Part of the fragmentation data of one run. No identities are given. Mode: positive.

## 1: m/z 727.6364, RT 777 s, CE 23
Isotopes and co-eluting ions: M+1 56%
peak_mz <- c(102.1276, 247.1572, 247.7973, 359.2923, 369.3517, 372.9494, 426.9407, 427.1456, 515.9816, 643.5900, 722.8494, 727.6354)
I <- c(2, 1, 1, 14, 1, 1, 1, 1, 1, 1, 1, 100)

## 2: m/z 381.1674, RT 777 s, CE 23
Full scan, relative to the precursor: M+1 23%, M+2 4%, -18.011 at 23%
peak_mz <- c(164.0385, 311.1190, 313.6896, 343.1812, 349.8418, 353.1427, 381.1672)
I <- c(1, 1, 1, 1, 1, 1, 100)

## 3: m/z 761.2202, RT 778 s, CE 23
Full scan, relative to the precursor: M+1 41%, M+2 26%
peak_mz <- c(184.0734, 281.0518, 282.0516, 299.0616, 300.0626, 301.0599, 356.0717, 356.9959, 357.0674, 430.0900, 431.0864, 504.1085, 505.1051, 506.1060)
I <- c(100, 11, 10, 16, 13, 10, 12, 9, 12, 14, 11, 9, 12, 14)

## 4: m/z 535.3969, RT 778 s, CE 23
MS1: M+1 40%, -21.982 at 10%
peak_mz <- c(86.0150, 90.0297, 216.2062, 265.0743, 281.0514, 299.0617, 372.9714, 380.4414, 381.3770, 398.9261, 478.4806, 503.1073, 535.3963)
I <- c(2, 2, 2, 1, 2, 5, 1, 2, 2, 1, 1, 4, 100)

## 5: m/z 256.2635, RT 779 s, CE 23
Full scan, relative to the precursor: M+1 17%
peak_mz <- c(256.1857, 256.2633)
I <- c(1, 100)

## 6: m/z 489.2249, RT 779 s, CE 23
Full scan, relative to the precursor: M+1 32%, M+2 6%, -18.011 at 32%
peak_mz <- c(54.9453, 107.0702, 117.8553, 205.1345, 257.3173, 280.7638, 377.1892, 400.9844, 433.2524, 489.2253)
I <- c(1, 1, 1, 1, 1, 1, 2, 1, 2, 100)

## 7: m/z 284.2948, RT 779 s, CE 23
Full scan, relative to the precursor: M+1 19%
peak_mz <- c(284.2946)
I <- c(100)

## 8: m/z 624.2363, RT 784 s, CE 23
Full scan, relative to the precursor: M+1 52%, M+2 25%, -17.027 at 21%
peak_mz <- c(124.8308, 137.8941, 156.8886, 239.0949, 259.9550, 295.1035, 324.3343, 415.4522)
I <- c(51, 45, 46, 89, 49, 100, 48, 50)

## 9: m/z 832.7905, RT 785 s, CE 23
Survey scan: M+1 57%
peak_mz <- c(102.1278, 221.0847, 225.0433, 239.0951, 281.0514, 295.1027, 299.0622, 300.0622, 355.0699, 356.0706, 359.0284, 415.0365, 429.0895, 503.1082)
I <- c(42, 11, 6, 16, 13, 9, 29, 5, 100, 24, 9, 19, 11, 5)

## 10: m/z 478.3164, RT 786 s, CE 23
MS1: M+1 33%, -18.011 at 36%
peak_mz <- c(63.7571, 75.0987, 139.6152, 176.8426, 239.5880)
I <- c(95, 96, 87, 100, 93)

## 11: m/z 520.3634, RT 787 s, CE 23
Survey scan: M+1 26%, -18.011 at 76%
peak_mz <- c(55.9395, 78.9146, 92.9619, 99.0051, 289.0835, 300.0620, 362.2034, 485.4048)
I <- c(86, 100, 88, 96, 86, 90, 93, 93)

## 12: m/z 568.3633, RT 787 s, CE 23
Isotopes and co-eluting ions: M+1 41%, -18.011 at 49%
peak_mz <- c(86.0270, 102.9184, 105.0437, 149.8175, 363.3159, 372.0333, 440.4741, 482.1349, 483.2719, 547.1049)
I <- c(78, 100, 82, 82, 88, 83, 94, 89, 97, 81)

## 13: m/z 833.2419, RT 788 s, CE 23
peak_mz <- c(102.1275, 221.0849, 239.0948, 299.0621, 300.0626, 335.6755, 355.0699, 356.0708, 359.0295, 415.0374, 416.0372, 429.0899, 430.0882, 504.1075)
I <- c(100, 22, 22, 30, 15, 11, 92, 67, 16, 18, 13, 12, 14, 11)

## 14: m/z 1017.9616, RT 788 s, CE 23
peak_mz <- c(149.0451, 221.0844, 225.0435, 239.0952, 281.0517, 299.0614, 355.0699, 356.0713, 357.0679, 359.0296, 371.1030, 415.0350, 429.0883, 430.0909)
I <- c(11, 23, 21, 21, 17, 43, 100, 18, 11, 25, 14, 14, 40, 11)

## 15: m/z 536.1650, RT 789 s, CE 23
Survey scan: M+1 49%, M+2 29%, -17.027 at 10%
peak_mz <- c(64.0955, 90.9821, 127.0022, 223.0650, 235.8929, 281.0516, 299.0617, 311.2836, 415.0362, 503.1061)
I <- c(29, 28, 28, 33, 27, 55, 100, 32, 65, 62)

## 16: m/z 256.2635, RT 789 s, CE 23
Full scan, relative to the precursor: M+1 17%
peak_mz <- c(256.2632)
I <- c(100)

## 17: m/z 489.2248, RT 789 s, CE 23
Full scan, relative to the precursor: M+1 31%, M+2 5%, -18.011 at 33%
peak_mz <- c(121.1093, 121.9907, 418.9947, 433.2521, 465.1203, 489.2250)
I <- c(1, 1, 1, 1, 1, 100)

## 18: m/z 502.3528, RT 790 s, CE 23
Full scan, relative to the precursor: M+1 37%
peak_mz <- c(66.0052, 75.0342, 249.8857, 265.2827, 281.0507, 299.0610, 346.0579, 368.8824, 415.0363)
I <- c(28, 33, 32, 44, 39, 100, 32, 34, 66)

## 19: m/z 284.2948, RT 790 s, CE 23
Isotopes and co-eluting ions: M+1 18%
peak_mz <- c(284.2945)
I <- c(100)

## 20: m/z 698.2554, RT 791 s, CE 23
peak_mz <- c(102.1277, 207.0959, 221.0843, 225.0425, 239.0949, 295.1031, 299.0616, 312.1325, 330.8598, 369.1221, 481.4240, 509.4550, 537.4855, 662.6748)
I <- c(100, 17, 52, 31, 66, 87, 38, 16, 16, 55, 21, 33, 34, 18)

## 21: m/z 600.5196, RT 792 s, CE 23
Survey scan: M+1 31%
peak_mz <- c(86.8647, 124.1004, 238.0708, 400.3133)
I <- c(98, 94, 91, 100)

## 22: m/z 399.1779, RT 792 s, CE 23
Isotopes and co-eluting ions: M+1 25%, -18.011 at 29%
peak_mz <- c(116.1070, 134.1175, 380.3513, 381.3560, 399.1776)
I <- c(1, 1, 1, 1, 100)

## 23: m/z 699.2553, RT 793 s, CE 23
peak_mz <- c(102.1276, 103.1309, 167.0551, 190.1353, 221.0845, 239.0954, 295.1033, 296.1053, 370.1227, 397.3308, 481.4247, 509.4564, 510.4608, 537.4852)
I <- c(100, 12, 10, 10, 22, 19, 16, 12, 13, 20, 22, 19, 13, 12)

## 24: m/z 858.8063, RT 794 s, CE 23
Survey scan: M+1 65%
peak_mz <- c(100.2291, 102.1277, 145.2074, 260.4616, 527.2179)
I <- c(13, 100, 11, 13, 13)

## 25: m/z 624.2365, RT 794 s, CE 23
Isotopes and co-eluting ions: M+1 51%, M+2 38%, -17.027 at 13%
peak_mz <- c(92.0937, 122.0780, 152.1083, 221.0847, 295.1028)
I <- c(59, 51, 52, 71, 100)

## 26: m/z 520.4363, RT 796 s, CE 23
peak_mz <- c(71.0105, 175.2004, 406.7315, 413.4467)
I <- c(95, 89, 100, 99)

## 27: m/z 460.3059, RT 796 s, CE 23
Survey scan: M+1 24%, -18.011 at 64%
peak_mz <- c(53.9127, 296.9583, 392.8413, 404.1473)
I <- c(90, 100, 90, 92)

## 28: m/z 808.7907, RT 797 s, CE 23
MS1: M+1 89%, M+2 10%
peak_mz <- c(102.1278, 107.9707, 137.9615, 176.1628, 185.0114, 279.3115, 443.1780, 446.7617, 449.2300, 486.4198, 562.7589, 577.0528)
I <- c(100, 37, 41, 40, 39, 34, 39, 49, 37, 41, 35, 37)

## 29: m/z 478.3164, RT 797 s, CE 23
peak_mz <- c(56.9822, 172.8900, 374.2368, 392.3636, 393.4752, 426.0373, 465.8206)
I <- c(88, 84, 99, 81, 89, 100, 100)

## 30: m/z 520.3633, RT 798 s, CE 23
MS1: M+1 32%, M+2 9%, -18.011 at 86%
peak_mz <- c(55.9897, 113.9177, 135.1094, 138.0321, 182.9753, 200.1969, 300.0621, 469.0425)
I <- c(94, 88, 71, 88, 80, 74, 100, 70)

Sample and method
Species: Homo sapiens
Acquired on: Thermo Orbitrap Exploris 240
Time: 24 hours post infection
Strain: HFF-hTERT fibroblasts
Material: cultured fibroblast cells
Treatment: mock infection
Sample: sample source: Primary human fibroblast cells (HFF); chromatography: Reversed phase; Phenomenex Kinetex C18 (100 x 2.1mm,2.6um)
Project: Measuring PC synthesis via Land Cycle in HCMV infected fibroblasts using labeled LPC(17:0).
